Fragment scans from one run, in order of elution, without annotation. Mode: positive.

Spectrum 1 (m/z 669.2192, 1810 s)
mz_values <- c(184.1014, 253.1064, 295.3123, 301.2501, 340.0871, 441.2267, 571.6505, 584.2705, 593.2917, 609.3522, 611.0181, 611.6973, 613.4038, 625.5769, 627.6378, 633.4905, 634.1996, 637.6766, 648.1597, 650.8293, 651.4792, 652.4022)
intensity_values <- c(192, 243, 145, 179, 148, 284, 158, 276, 263, 426, 138, 183, 306, 176, 227, 176, 164, 176, 143, 210, 1000, 635)

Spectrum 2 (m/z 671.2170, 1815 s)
mz_values <- c(313.2731, 353.4253, 386.3609, 447.1189, 551.6746, 554.0605, 555.4612, 570.3504, 573.6285, 586.3248, 594.6866, 599.3013, 611.4929, 613.0358, 615.6426, 627.1730, 635.6655, 636.3458, 653.0090, 653.7203, 654.5817, 662.6994)
intensity_values <- c(502, 486, 643, 494, 434, 612, 457, 428, 590, 581, 375, 416, 1000, 752, 923, 481, 376, 453, 617, 470, 693, 484)

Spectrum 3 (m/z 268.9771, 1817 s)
mz_values <- c(95.0800, 97.0969, 109.0434, 123.1221, 127.1405, 128.0742, 137.1118, 149.1379, 151.1918, 153.1357, 170.2081, 184.1848, 185.1839, 187.0666, 191.2354, 209.2166, 211.1851, 213.1245, 227.2498, 233.2088, 251.2117, 252.2377)
intensity_values <- c(28, 34, 37, 62, 31, 31, 39, 34, 33, 35, 29, 35, 39, 135, 29, 58, 28, 24, 26, 341, 1000, 257)

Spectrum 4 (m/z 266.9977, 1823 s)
mz_values <- c(95.0854, 109.1006, 121.1014, 123.0803, 123.1160, 169.0855, 223.9779, 224.9785, 227.9261, 248.2450, 267.0002)
intensity_values <- c(21, 12, 15, 19, 13, 41, 169, 521, 17, 45, 1000)

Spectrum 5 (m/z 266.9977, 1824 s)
mz_values <- c(95.0362, 111.1330, 113.1169, 123.0395, 135.0585, 138.0135, 149.0361, 151.1119, 165.1414, 169.0700, 178.2018, 181.1336, 193.1059, 203.1647, 207.2032, 209.0880, 210.2015, 211.1877, 221.1714, 231.2002, 248.2302, 249.1754)
intensity_values <- c(99, 163, 64, 144, 67, 95, 104, 100, 88, 279, 79, 78, 171, 94, 173, 186, 66, 65, 138, 206, 923, 1000)

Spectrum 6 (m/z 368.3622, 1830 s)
mz_values <- c(123.0851, 137.0309, 212.0429, 235.0890, 237.0513, 278.2815, 284.2122, 286.9729, 294.3527, 295.3134, 308.1689, 309.2644, 310.2815, 311.2584, 322.3452, 323.2217, 324.3666, 327.1551, 332.2526, 350.2831, 351.2302, 368.3665)
intensity_values <- c(51, 47, 44, 46, 47, 57, 102, 78, 84, 398, 169, 49, 53, 44, 46, 100, 137, 67, 69, 1000, 317, 579)

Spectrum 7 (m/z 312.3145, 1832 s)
mz_values <- c(136.0593, 150.0707, 157.1696, 171.1054, 178.1251, 179.1665, 185.1727, 199.1792, 213.1721, 214.2589, 227.1840, 228.1872, 241.2645, 242.2235, 255.3121, 256.2542, 275.2883, 276.2702, 277.2647, 294.2933, 295.2718)
intensity_values <- c(23, 30, 21, 21, 34, 23, 24, 27, 34, 21, 34, 24, 33, 23, 30, 46, 53, 279, 494, 525, 1000)

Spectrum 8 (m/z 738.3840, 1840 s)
mz_values <- c(329.2879, 532.3776, 548.2850, 549.3848, 639.4122, 653.1414, 678.5253, 681.4235, 695.3611, 696.1740, 720.5898, 721.5464)
intensity_values <- c(34, 24, 522, 27, 41, 34, 37, 37, 1000, 40, 61, 26)

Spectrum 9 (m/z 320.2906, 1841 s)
mz_values <- c(123.1033, 135.0477, 137.0727, 165.1795, 208.7760, 210.2683, 227.2682, 232.1068, 233.1242, 238.9064, 250.3006, 260.2039, 263.0744, 267.1663, 276.2200, 277.2547, 278.1859, 284.2578, 285.3318, 302.2089, 303.2373, 320.2877)
intensity_values <- c(66, 84, 51, 66, 47, 55, 59, 65, 55, 359, 92, 113, 58, 55, 50, 100, 43, 85, 64, 609, 385, 1000)

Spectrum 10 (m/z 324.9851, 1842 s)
mz_values <- c(97.1007, 264.9856, 265.9891, 307.2985, 309.9617, 324.9859)
intensity_values <- c(6, 10, 6, 6, 9, 1000)

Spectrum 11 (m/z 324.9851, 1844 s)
mz_values <- c(111.0458, 185.1960, 195.2089, 205.2046, 213.2155, 223.2352, 226.1925, 227.1412, 241.2102, 251.1754, 254.2805, 255.2851, 265.1192, 267.2310, 268.2607, 269.2336, 283.2152, 289.3549, 293.2916, 306.3076, 307.2317, 308.2302)
intensity_values <- c(39, 68, 42, 49, 41, 48, 50, 103, 63, 50, 41, 75, 84, 56, 84, 78, 46, 190, 36, 154, 1000, 62)

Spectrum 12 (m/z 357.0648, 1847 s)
mz_values <- c(266.9987, 267.9988, 268.9957, 270.9760, 285.0094, 286.0096, 287.0066, 340.0386, 341.0356, 357.0671)
intensity_values <- c(69, 93, 165, 6, 82, 112, 198, 7, 14, 1000)

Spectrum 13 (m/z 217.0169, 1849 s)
mz_values <- c(114.0628, 115.0061, 120.9333, 129.0100, 133.0957, 154.9991, 156.9680, 157.8823, 161.1461, 171.1091, 172.9903, 175.1694, 175.9962, 189.1395, 198.9784)
intensity_values <- c(27, 104, 24, 87, 45, 556, 1000, 94, 44, 36, 697, 131, 102, 23, 693)

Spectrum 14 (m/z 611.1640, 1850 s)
mz_values <- c(221.0709, 227.1437, 283.3042, 326.7630, 329.2137, 330.2266, 355.1589, 356.0683, 372.1285, 497.3464, 526.4067, 535.4116, 545.0266, 550.6169, 551.4972, 552.4363, 553.4036, 575.4754, 578.2346, 592.7682, 593.4344, 594.5479)
intensity_values <- c(156, 93, 335, 327, 75, 75, 596, 1000, 88, 261, 155, 101, 92, 99, 168, 85, 425, 180, 93, 205, 674, 218)

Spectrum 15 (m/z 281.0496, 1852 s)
mz_values <- c(123.0938, 151.1225, 156.1567, 165.1620, 179.1136, 221.1636, 235.2914, 245.2060, 246.2022, 262.2384, 263.1997, 264.1955)
intensity_values <- c(33, 27, 25, 37, 31, 38, 25, 330, 169, 29, 1000, 441)

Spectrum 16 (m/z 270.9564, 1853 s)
mz_values <- c(270.2348, 270.2437, 270.2787, 270.3148, 270.9743, 271.0748, 271.1141, 271.1665, 271.2022, 271.2416, 271.2821, 271.3213)
intensity_values <- c(23, 26, 1000, 25, 133, 8, 9, 15, 15, 19, 200, 6)

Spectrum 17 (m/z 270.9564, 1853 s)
mz_values <- c(97.1063, 129.0282, 135.0630, 137.0364, 138.9949, 159.1313, 169.0937, 185.1907, 196.9453, 201.1762, 210.1411, 211.1328, 212.1381, 214.1538, 225.2226, 229.1294, 235.2469, 236.2572, 243.1856, 252.2786, 253.1889, 254.1618)
intensity_values <- c(61, 90, 66, 82, 91, 204, 79, 64, 399, 224, 125, 422, 198, 136, 134, 322, 138, 109, 120, 227, 1000, 304)

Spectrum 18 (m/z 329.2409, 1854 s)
mz_values <- c(137.0114, 175.0082, 177.0092, 183.1005, 189.1610, 194.9879, 197.1119, 209.1241, 243.0991, 247.0753, 250.9085, 252.9070, 255.1234, 267.1278, 269.1449, 271.1133, 273.1188, 298.3208, 299.3438, 310.3401, 311.1662, 312.2464)
intensity_values <- c(300, 108, 200, 107, 153, 178, 182, 73, 65, 68, 589, 1000, 481, 123, 142, 92, 181, 620, 108, 220, 904, 176)

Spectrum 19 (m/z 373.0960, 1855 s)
mz_values <- c(149.0450, 150.0443, 151.0408, 195.0361, 197.0385, 266.9983, 267.9986, 268.9955, 273.9756, 283.0486, 283.2613, 285.0092, 286.0091, 287.0063, 296.3295, 301.0566, 315.0031, 341.0329, 342.3614, 357.0670)
intensity_values <- c(52, 21, 28, 27, 22, 156, 123, 602, 72, 83, 55, 157, 90, 781, 34, 60, 68, 47, 40, 1000)

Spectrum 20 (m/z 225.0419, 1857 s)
mz_values <- c(165.0632, 179.1154, 182.1371, 183.0988, 189.0936, 207.0661, 208.1289, 208.9430, 210.9918)
intensity_values <- c(26, 26, 34, 33, 27, 241, 107, 1000, 83)

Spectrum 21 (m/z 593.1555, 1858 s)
mz_values <- c(284.2378, 309.1102, 310.2809, 312.2785, 337.4064, 355.0235, 371.0312, 435.3892, 470.4821, 531.5591, 532.6519, 533.3441, 534.6893, 535.4706, 556.3480, 557.4931, 558.4662, 574.5184, 575.4739, 576.3947, 577.1702, 584.8291)
intensity_values <- c(289, 107, 149, 64, 72, 1000, 115, 60, 77, 60, 76, 174, 65, 123, 126, 879, 561, 215, 593, 102, 72, 293)

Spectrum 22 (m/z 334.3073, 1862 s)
mz_values <- c(96.9892, 109.1246, 123.0764, 124.0823, 137.1563, 175.1136, 202.0926, 203.0540, 204.2424, 209.0921, 218.0895, 220.1504, 261.2637, 276.1406, 288.2238, 289.2729, 290.2452, 299.2727, 304.3524, 306.2856, 316.3734, 317.3825)
intensity_values <- c(76, 61, 61, 142, 104, 106, 65, 96, 65, 75, 77, 94, 67, 201, 66, 119, 260, 289, 140, 141, 803, 1000)

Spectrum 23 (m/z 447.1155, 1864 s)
mz_values <- c(141.0776, 289.0353, 307.2527, 329.2545, 335.1611, 343.0490, 387.1779, 389.1465, 403.3893, 406.3103, 428.4290, 429.3721, 430.1488, 431.1104)
intensity_values <- c(52, 60, 29, 25, 26, 44, 25, 25, 25, 31, 31, 141, 51, 1000)

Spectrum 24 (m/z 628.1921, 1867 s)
mz_values <- c(206.9949, 223.0015, 241.0644, 297.1259, 341.3994, 355.0782, 371.0973, 389.0453, 445.1208, 569.3571, 591.7203, 593.1244, 609.6908, 610.6106, 611.3046)
intensity_values <- c(67, 388, 35, 35, 22, 247, 1000, 22, 364, 21, 24, 312, 26, 68, 34)

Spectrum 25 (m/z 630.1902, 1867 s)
mz_values <- c(207.1419, 208.9449, 223.0170, 224.0656, 225.1163, 346.2124, 355.0840, 356.0453, 357.1013, 371.1125, 372.1158, 373.0893, 391.1703, 420.5098, 445.2308, 446.2508, 447.1624, 571.4866, 594.5217, 595.2671, 612.4905, 613.4709)
intensity_values <- c(93, 73, 473, 110, 175, 53, 180, 103, 175, 586, 442, 1000, 51, 72, 114, 145, 471, 71, 69, 440, 269, 52)

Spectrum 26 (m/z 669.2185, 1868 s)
mz_values <- c(184.0315, 295.1830, 311.3006, 329.2932, 385.0347, 475.2278, 539.3143, 544.6017, 545.6821, 571.5264, 592.4955, 593.6210, 595.4767, 609.4178, 611.1352, 613.2500, 615.8810, 625.3513, 633.2823, 650.7924, 651.6714, 652.4169)
intensity_values <- c(118, 145, 227, 184, 121, 220, 181, 143, 184, 212, 130, 123, 158, 365, 366, 220, 124, 205, 189, 406, 1000, 623)

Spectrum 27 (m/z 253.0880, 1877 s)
mz_values <- c(59.0208, 97.0468, 111.1024, 138.1450, 151.0683, 168.9914, 174.9188, 176.9385, 179.1277, 183.1902, 191.1991, 192.9535, 194.1424, 194.9611, 196.1070, 197.1985, 207.1880, 210.9838, 217.2739, 225.1289, 235.1735, 236.1806)
intensity_values <- c(335, 31, 32, 79, 57, 97, 43, 40, 44, 31, 37, 292, 65, 945, 154, 35, 75, 561, 59, 45, 1000, 118)

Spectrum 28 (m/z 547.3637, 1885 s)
mz_values <- c(165.0879, 262.9394, 273.7579, 303.2924, 407.6891, 420.4374, 428.4256, 429.3690, 451.2282, 473.4499, 485.4648, 487.4332, 488.4012, 489.4604, 503.4104, 505.5141, 511.4359, 515.5303, 517.3344, 525.2650, 529.4680, 530.4820)
intensity_values <- c(73, 94, 48, 43, 46, 47, 47, 42, 48, 43, 78, 217, 115, 201, 59, 85, 150, 49, 46, 61, 1000, 409)

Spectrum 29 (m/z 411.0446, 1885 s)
mz_values <- c(104.9920, 217.0178, 329.2423)
intensity_values <- c(55, 1000, 505)

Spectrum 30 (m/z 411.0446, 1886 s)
mz_values <- c(216.9620, 329.2521, 350.2633, 351.1946, 392.3522, 393.2509)
intensity_values <- c(1000, 623, 21, 48, 71, 135)

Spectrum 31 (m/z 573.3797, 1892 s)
mz_values <- c(194.9978, 311.2643, 323.2093, 379.0861, 441.2832, 452.5458, 474.9030, 485.5671, 497.4899, 499.3370, 511.4360, 512.5135, 513.3336, 514.4821, 515.3730, 527.2640, 529.4918, 531.5314, 537.4544, 554.6030, 555.4938, 556.6351)
intensity_values <- c(70, 90, 115, 76, 85, 143, 86, 138, 101, 78, 105, 81, 199, 79, 434, 95, 106, 75, 133, 181, 1000, 271)

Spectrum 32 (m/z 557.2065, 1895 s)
mz_values <- c(183.0925, 340.0709, 357.3793, 452.5099, 495.4543, 497.3422, 499.4074, 513.5027, 538.5790, 540.0021, 540.6693, 548.3391)
intensity_values <- c(147, 135, 146, 26, 20, 50, 46, 29, 119, 1000, 50, 22)

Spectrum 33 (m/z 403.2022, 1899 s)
mz_values <- c(271.1952, 283.2407, 284.2065, 291.0909, 329.1187, 343.2180, 347.1401, 348.1172, 357.4129, 366.3969, 367.4076, 384.3538, 385.3434, 386.3955)
intensity_values <- c(21, 107, 34, 45, 41, 31, 1000, 41, 25, 115, 36, 250, 234, 33)

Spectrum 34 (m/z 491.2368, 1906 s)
mz_values <- c(124.9994, 142.9389, 164.9203, 169.0255, 184.0732, 184.8889, 184.9852, 206.9768, 208.9840, 222.9763, 223.9778, 224.9785, 329.2417, 378.1888, 379.1938, 402.9791, 435.2554, 486.2051, 487.2074, 488.2217, 489.2233, 491.2392)
intensity_values <- c(48, 20, 27, 52, 46, 51, 106, 31, 32, 30, 165, 659, 36, 26, 45, 33, 37, 22, 102, 105, 492, 1000)

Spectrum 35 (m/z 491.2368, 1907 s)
mz_values <- c(164.9649, 184.8952, 207.0290, 329.3482, 379.2568, 389.4167, 403.1989, 417.2664, 420.2200, 429.4991, 431.3509, 432.2738, 433.4242, 434.3463, 435.3297, 445.4308, 449.3116, 463.4004, 472.6924, 473.4792, 474.4488, 489.2946)
intensity_values <- c(65, 156, 238, 67, 58, 80, 217, 71, 67, 69, 214, 76, 203, 192, 823, 67, 119, 66, 300, 1000, 217, 294)

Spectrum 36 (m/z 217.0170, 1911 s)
mz_values <- c(111.0676, 114.0477, 114.8453, 119.0422, 124.9534, 129.0638, 133.1213, 143.1143, 147.0938, 155.0062, 157.0718, 158.1071, 159.0639, 161.0921, 170.2000, 171.1053, 173.0603, 175.0576, 176.0330, 199.1528, 200.0343)
intensity_values <- c(50, 33, 63, 63, 24, 133, 105, 30, 81, 582, 1000, 20, 23, 79, 22, 24, 614, 182, 202, 717, 70)

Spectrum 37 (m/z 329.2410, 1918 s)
mz_values <- c(98.9838, 137.0564, 174.9922, 181.0830, 183.0634, 195.0356, 197.0780, 226.8842, 255.1207, 280.2995, 298.3097, 299.3133, 329.2422)
intensity_values <- c(52, 5, 7, 6, 6, 37, 8, 8, 16, 15, 121, 36, 1000)

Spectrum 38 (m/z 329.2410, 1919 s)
mz_values <- c(137.0536, 175.0276, 177.0920, 181.0721, 183.0997, 197.1042, 209.0538, 237.2761, 239.0008, 243.2119, 250.9677, 252.1399, 252.9573, 255.1973, 269.2332, 273.2536, 281.3503, 287.2123, 298.2921, 299.3089, 311.2309, 312.2720)
intensity_values <- c(105, 121, 120, 89, 167, 88, 209, 70, 62, 68, 387, 88, 858, 299, 209, 73, 66, 108, 1000, 372, 967, 90)

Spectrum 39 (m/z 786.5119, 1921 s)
mz_values <- c(183.9487, 433.3462, 503.1974, 505.1238, 601.4779, 674.5616, 701.2150, 702.3730, 705.3469, 715.5862, 726.4028, 727.4120, 728.6133, 729.4951, 730.4488, 738.4843, 742.6160, 744.9266, 750.8199, 756.3375, 768.4594, 769.4371)
intensity_values <- c(1000, 158, 99, 113, 244, 116, 312, 177, 119, 113, 167, 171, 185, 104, 215, 103, 144, 96, 121, 205, 405, 304)

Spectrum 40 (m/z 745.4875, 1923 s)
mz_values <- c(101.1246, 117.0697, 146.9042, 149.9228, 163.1108, 184.0729, 185.0774, 193.1008, 219.1738, 227.0499, 327.9468, 413.6782, 423.2027, 423.2248, 455.9757, 631.5680, 643.3708, 745.4929)
intensity_values <- c(31, 146, 35, 32, 72, 701, 58, 262, 1000, 29, 32, 36, 27, 28, 36, 39, 37, 167)

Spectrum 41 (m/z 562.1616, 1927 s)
mz_values <- c(330.7816, 361.4060, 362.3463, 450.9627, 474.3918, 477.1887, 478.3206, 489.9816, 499.7777, 501.1982, 502.4052, 503.3687, 504.3736, 505.3567, 516.9232, 517.6817, 518.4615, 526.2562, 543.5974, 544.4842, 545.4933, 553.8281)
intensity_values <- c(118, 362, 111, 117, 175, 101, 92, 179, 166, 611, 963, 227, 379, 257, 115, 219, 92, 126, 753, 1000, 425, 103)

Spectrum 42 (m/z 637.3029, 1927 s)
mz_values <- c(337.0232, 393.0857, 469.1176, 525.1786, 581.2415, 637.3038)
intensity_values <- c(64, 153, 38, 381, 1000, 115)

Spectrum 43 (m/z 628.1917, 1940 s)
mz_values <- c(223.1070, 341.4234, 342.4160, 355.2084, 371.1293, 383.3791, 445.2345, 453.3173, 541.5641, 543.2153, 568.6349, 570.3563, 571.2441, 573.4957, 583.8163, 586.9893, 592.7180, 593.4567, 609.7443, 610.4929, 611.4050, 612.0168)
intensity_values <- c(194, 867, 345, 333, 864, 162, 620, 457, 150, 342, 292, 501, 336, 155, 227, 139, 296, 316, 560, 710, 1000, 220)

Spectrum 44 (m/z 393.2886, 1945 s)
mz_values <- c(71.0495, 113.0439, 114.0449, 148.9575, 149.9515, 150.9567, 166.9811, 167.9377, 168.9729, 261.3034, 262.1832, 263.0659, 279.1025, 280.1415, 281.1263, 333.3900, 335.3024, 337.2125, 351.3980, 357.3253, 375.3033, 376.2599)
intensity_values <- c(166, 297, 260, 977, 788, 497, 144, 206, 163, 57, 131, 120, 145, 632, 1000, 52, 186, 54, 62, 61, 412, 143)

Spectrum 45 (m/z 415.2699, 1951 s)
mz_values <- c(171.0051, 172.0084, 189.0157, 190.0188, 301.1407, 302.1441, 303.1464, 415.2717)
intensity_values <- c(83, 49, 158, 85, 434, 969, 150, 1000)

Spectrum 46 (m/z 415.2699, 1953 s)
mz_values <- c(170.9604, 301.1614, 302.1565, 303.1562, 397.2753)
intensity_values <- c(40, 464, 1000, 240, 75)

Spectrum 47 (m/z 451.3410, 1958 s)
mz_values <- c(123.0193, 154.9801, 229.8228, 244.9594, 265.1424, 329.3143, 367.0229, 369.2513, 377.2964, 378.4360, 391.4313, 393.4409, 395.1784, 397.4651, 409.2467, 410.2622, 415.4950, 419.4785, 423.4046, 433.4077, 434.4272, 443.2267)
intensity_values <- c(38, 66, 38, 97, 47, 60, 61, 73, 109, 86, 265, 79, 84, 43, 102, 42, 139, 42, 38, 1000, 283, 60)

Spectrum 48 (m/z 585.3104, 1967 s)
mz_values <- c(195.0244, 303.3019, 329.2935, 385.1548, 403.2637, 413.3116, 451.2518, 453.4078, 500.0702, 525.2886, 526.2953, 527.2355, 529.4173, 541.7307, 542.8517, 549.5360, 550.4756, 566.8377, 567.6155, 568.5139, 576.3733, 577.5714)
intensity_values <- c(633, 103, 105, 138, 103, 276, 103, 183, 264, 647, 169, 235, 307, 206, 163, 166, 102, 581, 1000, 464, 163, 109)

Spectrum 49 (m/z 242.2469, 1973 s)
mz_values <- c(84.0457, 95.0860, 126.0193, 128.0900, 168.1062, 169.1623, 171.0340, 181.9714, 184.1856, 185.0812, 186.1606, 195.0975, 197.1167, 198.0571, 200.0570, 206.1689, 207.1667, 215.1677, 224.1629, 225.0777, 226.2386, 234.2037)
intensity_values <- c(80, 120, 77, 86, 85, 135, 81, 324, 105, 109, 72, 85, 76, 88, 189, 135, 103, 76, 1000, 943, 121, 149)

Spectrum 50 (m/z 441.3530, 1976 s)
mz_values <- c(269.2063, 279.1949, 309.2191, 311.1998, 315.1297, 329.2232, 339.3075, 353.2223, 357.1919, 367.2142, 379.3022, 381.1886, 382.1269, 383.2039, 384.3522, 385.2687, 395.4647, 405.3398, 423.4406, 424.4372, 432.8224)
intensity_values <- c(33, 25, 26, 43, 27, 45, 32, 30, 25, 35, 24, 66, 46, 30, 21, 203, 43, 24, 1000, 116, 21)

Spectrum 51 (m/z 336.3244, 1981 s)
mz_values <- c(72.0791, 142.0736, 154.0552, 168.1966, 170.1303, 182.1608, 196.2065, 198.1637, 210.1626, 224.2183, 226.1537, 238.1694, 240.1487, 247.3061, 252.1318, 266.2790, 277.2760, 280.2680, 294.2666, 301.2423, 318.3495, 319.3482)
intensity_values <- c(86, 28, 34, 36, 47, 48, 63, 62, 38, 53, 44, 81, 42, 41, 56, 59, 40, 55, 28, 389, 166, 1000)

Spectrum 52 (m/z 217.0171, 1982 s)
mz_values <- c(83.0462, 111.0536, 114.0947, 115.0433, 117.0888, 123.1532, 129.0237, 133.0414, 155.0513, 157.0898, 158.0251, 158.8947, 171.1258, 173.0476, 174.1641, 175.1012, 176.0173, 182.1815, 189.2293, 199.1504, 200.0055)
intensity_values <- c(29, 95, 33, 42, 21, 43, 58, 52, 481, 1000, 58, 30, 24, 455, 46, 114, 199, 24, 24, 682, 81)

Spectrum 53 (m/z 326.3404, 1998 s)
mz_values <- c(81.0771, 83.0973, 96.9788, 111.0453, 123.0121, 137.0851, 151.1791, 228.2341, 249.2626, 250.9644, 256.2324, 266.1193, 267.1980, 270.2352, 282.2627, 284.2813, 290.1898, 291.1540, 294.2617, 298.3394, 308.1996, 309.2382)
intensity_values <- c(34, 31, 89, 40, 29, 46, 39, 169, 91, 148, 52, 106, 1000, 37, 72, 159, 71, 65, 29, 54, 260, 76)

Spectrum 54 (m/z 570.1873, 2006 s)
mz_values <- c(371.0685, 372.0908, 373.0598, 509.4994, 521.0928, 552.4331, 553.4147)
intensity_values <- c(110, 74, 273, 34, 1000, 24, 32)

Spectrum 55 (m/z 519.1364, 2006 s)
mz_values <- c(91.1273, 119.9788, 128.9532, 147.0648, 149.0447, 210.1856, 221.0837, 281.0511, 299.0613, 306.2804, 326.9653, 341.0165, 344.9769, 363.2726, 364.2783, 376.2722, 389.2931, 415.0356, 429.3122, 457.3034, 475.3137, 476.3178)
intensity_values <- c(81, 76, 183, 156, 428, 309, 151, 1000, 477, 74, 212, 196, 184, 481, 188, 83, 145, 344, 99, 128, 774, 456)

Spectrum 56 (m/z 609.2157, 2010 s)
mz_values <- c(184.1339, 355.3021, 371.2836, 384.3323, 393.3644, 469.2478, 509.4292, 524.2595, 525.1127, 537.4604, 548.8925, 549.6948, 550.9561, 551.6977, 553.4291, 555.5051, 563.5433, 565.2209, 573.2917, 590.5212, 591.4604, 592.4471)
intensity_values <- c(185, 88, 133, 86, 87, 77, 101, 126, 148, 103, 187, 134, 143, 320, 225, 137, 119, 151, 147, 288, 1000, 701)

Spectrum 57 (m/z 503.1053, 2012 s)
mz_values <- c(147.0656, 149.0448, 167.0554, 221.0843, 239.0949, 281.0509, 299.0612, 326.9653, 341.0175, 344.9760, 348.3621, 349.3653, 359.0283, 391.2021, 399.0053, 415.0364)
intensity_values <- c(412, 823, 70, 273, 64, 1000, 527, 338, 251, 305, 87, 29, 121, 21, 23, 518)

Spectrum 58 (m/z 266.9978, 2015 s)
mz_values <- c(95.0844, 121.1007, 123.0795, 169.0853, 223.9780, 224.9785, 227.9251, 237.9208, 248.2453, 249.9873, 250.9669)
intensity_values <- c(28, 31, 29, 47, 300, 1000, 71, 42, 37, 23, 80)

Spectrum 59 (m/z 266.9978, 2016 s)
mz_values <- c(69.0795, 95.0419, 97.0901, 109.1328, 122.9586, 125.1072, 136.1452, 152.1259, 161.0095, 163.2075, 164.1087, 169.1644, 203.1933, 207.1533, 209.1394, 211.1395, 223.2509, 225.1369, 231.2690, 248.2588, 249.1994, 250.2376)
intensity_values <- c(44, 68, 93, 104, 231, 47, 65, 50, 98, 73, 57, 328, 56, 227, 153, 121, 55, 67, 337, 919, 1000, 99)

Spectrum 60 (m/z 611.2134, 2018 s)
mz_values <- c(281.2700, 323.2831, 355.1133, 356.0716, 371.2346, 386.7937, 481.2867, 509.4138, 526.0385, 527.0635, 535.5700, 550.6225, 551.6750, 552.7800, 553.6986, 555.5033, 566.7474, 575.5699, 579.9240, 592.5920, 593.4858, 594.4467)
intensity_values <- c(66, 63, 571, 1000, 101, 73, 78, 106, 105, 103, 83, 85, 170, 73, 233, 73, 123, 71, 68, 223, 743, 365)

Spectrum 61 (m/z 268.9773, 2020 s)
mz_values <- c(95.0439, 97.1200, 123.0615, 125.1234, 128.0267, 135.0318, 137.0992, 149.1126, 156.1373, 163.1693, 165.1558, 186.9380, 193.1237, 195.1161, 209.1715, 211.0544, 223.1531, 227.0760, 233.1476, 234.2349, 251.1870, 252.2193)
intensity_values <- c(64, 39, 54, 26, 32, 29, 43, 52, 40, 40, 30, 189, 33, 26, 67, 38, 36, 40, 387, 105, 1000, 196)

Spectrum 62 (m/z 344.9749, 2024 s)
mz_values <- c(149.0345, 163.1324, 177.1427, 189.1171, 191.0768, 203.0706, 205.2255, 206.9095, 219.1686, 249.1465, 261.1178, 263.0438, 273.1761, 285.2346, 286.8811, 289.2443, 301.1905, 302.9701, 313.3016, 326.2360, 327.2596, 331.1584)
intensity_values <- c(171, 105, 144, 114, 175, 243, 320, 168, 278, 153, 162, 221, 112, 182, 169, 252, 207, 103, 104, 225, 1000, 100)

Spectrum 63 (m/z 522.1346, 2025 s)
mz_values <- c(281.0295, 282.0274, 283.0247, 284.0256, 298.9441, 299.9818, 301.1704, 302.0940, 328.3372, 368.3974, 462.5623, 477.9464, 479.4963, 503.4241, 504.4817, 505.5314, 506.1547)
intensity_values <- c(96, 192, 259, 199, 46, 48, 39, 35, 37, 31, 30, 20, 45, 331, 292, 166, 1000)

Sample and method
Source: Homo sapiens
Instrument: LTQ Orbitrap Velos
Sample: method: lipidomics, positive mode; material: Calu-3 2B4 cells; time: 12 hours; treatment: MERS-CoV expressing RFP infection
Title: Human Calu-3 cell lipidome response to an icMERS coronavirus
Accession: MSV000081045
